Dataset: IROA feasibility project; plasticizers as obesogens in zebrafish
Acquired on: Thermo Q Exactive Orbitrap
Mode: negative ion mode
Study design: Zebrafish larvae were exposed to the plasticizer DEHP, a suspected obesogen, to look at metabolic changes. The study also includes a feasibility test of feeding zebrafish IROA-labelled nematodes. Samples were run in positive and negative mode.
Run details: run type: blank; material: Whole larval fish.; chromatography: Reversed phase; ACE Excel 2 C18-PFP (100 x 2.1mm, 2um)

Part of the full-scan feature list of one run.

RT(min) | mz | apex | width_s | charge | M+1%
2.40 | 88.902 | 6.9e4 | 2 | - | -
2.40 | 88.899 | 1.6e5 | 3 | - | -
2.40 | 290.933 | 1.6e4 | 2 | - | -
2.40 | 116.986 | 4.0e4 | 2 | - | -
2.41 | 89.075 | 1.7e5 | 3 | - | -
2.42 | 89.077 | 7.4e4 | 1 | - | -
2.43 | 100.988 | 6.1e4 | 3 | - | -
2.44 | 150.962 | 3.1e4 | 6 | - | -
2.44 | 231.978 | 1.9e4 | 2 | - | -
2.46 | 89.075 | 1.3e5 | 1 | - | -
2.46 | 144.945 | 1.6e4 | 2 | - | -
2.47 | 88.966 | 1.5e5 | 2 | - | -
2.47 | 92.928 | 2.6e4 | 7 | - | -
2.47 | 536.897 | 1.7e4 | 1 | - | -
2.47 | 310.931 | 2.1e4 | 2 | - | -
2.48 | 246.944 | 2.6e4 | 6 | - | -
2.48 | 94.924 | 1.7e4 | 6 | - | -
2.48 | 238.877 | 1.9e4 | 2 | - | -
2.49 | 88.965 | 1.7e5 | 6 | - | -
2.49 | 117.019 | 2.2e4 | 4 | - | -
2.49 | 446.901 | 1.8e4 | 2 | - | -
2.49 | 290.933 | 1.6e4 | 4 | - | -
2.49 | 229.963 | 1.8e4 | 6 | - | -
2.50 | 89.075 | 1.7e5 | 3 | - | -
2.50 | 100.988 | 6.4e4 | 3 | - | -
2.50 | 308.930 | 1.7e4 | 4 | - | -
2.51 | 88.901 | 1.3e5 | 3 | - | -
2.51 | 208.137 | 2.7e4 | 3 | - | -
2.51 | 270.108 | 2.6e4 | 3 | - | -
2.52 | 140.150 | 6.1e4 | 3 | - | -
2.52 | 440.885 | 1.6e4 | 1 | - | -
2.53 | 352.931 | 1.9e4 | 2 | - | -
2.53 | 221.941 | 3.6e4 | 11 | - | -
2.54 | 290.948 | 2.5e4 | 33 | - | -
2.55 | 88.899 | 1.3e5 | 2 | - | -
2.55 | 266.065 | 5.2e4 | 4 | - | -
2.55 | 212.966 | 1.9e4 | 1 | - | -
2.55 | 180.999 | 2.2e4 | 4 | - | -
2.55 | 136.108 | 1.7e5 | 4 | - | -
2.56 | 100.988 | 6.9e4 | 6 | - | -
2.56 | 204.095 | 6.9e4 | 4 | - | -
2.56 | 310.055 | 1.9e4 | 2 | - | -
2.57 | 89.077 | 5.7e4 | 5 | - | -
2.57 | 148.955 | 4.5e4 | 36 | - | -
2.58 | 298.916 | 2.4e4 | 7 | - | -
2.58 | 198.894 | 2.0e4 | 2 | - | -
2.58 | 170.833 | 1.7e4 | 3 | - | -
2.60 | 112.989 | 1.9e4 | 3 | - | -
2.60 | 119.947 | 1.8e4 | 1 | - | -
2.61 | 298.916 | 1.9e4 | 1 | - | -
2.62 | 88.901 | 1.1e5 | 1 | - | -
2.62 | 238.878 | 2.0e4 | 4 | - | -
2.63 | 530.879 | 2.6e4 | 9 | - | -
2.63 | 157.979 | 1.8e4 | 1 | - | -
2.65 | 302.899 | 2.2e4 | 2 | - | -
2.65 | 226.928 | 1.6e4 | 2 | - | -
2.65 | 136.932 | 2.0e4 | 8 | - | -
2.66 | 100.988 | 6.6e4 | 3 | - | -
2.66 | 189.999 | 1.7e4 | 1 | - | -
2.66 | 89.075 | 1.8e5 | 2 | - | -
2.66 | 310.931 | 1.9e4 | 3 | - | -
2.66 | 256.902 | 1.8e4 | 3 | - | -
2.66 | 299.859 | 1.7e4 | 1 | - | -
2.67 | 88.901 | 9.6e4 | 2 | - | -
2.68 | 344.880 | 1.7e4 | 2 | - | -
2.68 | 89.076 | 1.6e5 | 1 | - | -
2.68 | 116.986 | 4.2e4 | 1 | - | -
2.68 | 229.963 | 1.7e4 | 2 | - | -
2.69 | 446.899 | 1.9e4 | 2 | - | -
2.69 | 418.904 | 1.1e5 | 247 | - | -
2.69 | 160.918 | 2.1e4 | 6 | - | -
2.70 | 93.008 | 3.6e4 | 67 | - | -
2.70 | 78.958 | 1.9e4 | 1 | - | -
2.72 | 100.988 | 6.9e4 | 2 | - | -
2.72 | 88.899 | 1.4e5 | 3 | - | -
2.73 | 88.901 | 1.3e5 | 1 | - | -
2.74 | 88.965 | 1.6e5 | 8 | - | -
2.74 | 78.958 | 2.0e4 | 4 | - | -
2.74 | 286.934 | 1.9e4 | 2 | - | -
2.75 | 308.914 | 1.8e4 | 4 | - | -
2.76 | 340.937 | 2.4e4 | 3 | - | -
2.77 | 100.988 | 7.5e4 | 3 | - | -
2.79 | 100.988 | 7.0e4 | 2 | - | -
2.79 | 118.992 | 2.7e4 | 8 | - | -
2.81 | 89.075 | 1.1e5 | 1 | - | -
2.81 | 89.011 | 1.4e5 | 5 | - | -
2.81 | 88.901 | 7.2e4 | 2 | - | -
2.82 | 424.921 | 5.1e4 | 241 | - | -
2.83 | 144.976 | 3.0e4 | 8 | - | -
2.83 | 242.907 | 1.6e4 | 1 | - | -
2.84 | 160.842 | 2.3e4 | 4 | - | -
2.84 | 184.970 | 2.4e4 | 13 | - | -
2.84 | 89.076 | 1.1e5 | 1 | - | -
2.84 | 162.839 | 1.9e4 | 1 | - | -
2.85 | 269.855 | 1.8e4 | 2 | - | -
2.85 | 230.975 | 1.7e4 | 1 | - | -
2.87 | 536.896 | 1.6e4 | 1 | - | -
2.88 | 100.988 | 6.9e4 | 5 | - | -
2.88 | 440.885 | 2.3e4 | 2 | - | -
2.88 | 219.893 | 1.8e4 | 4 | - | -
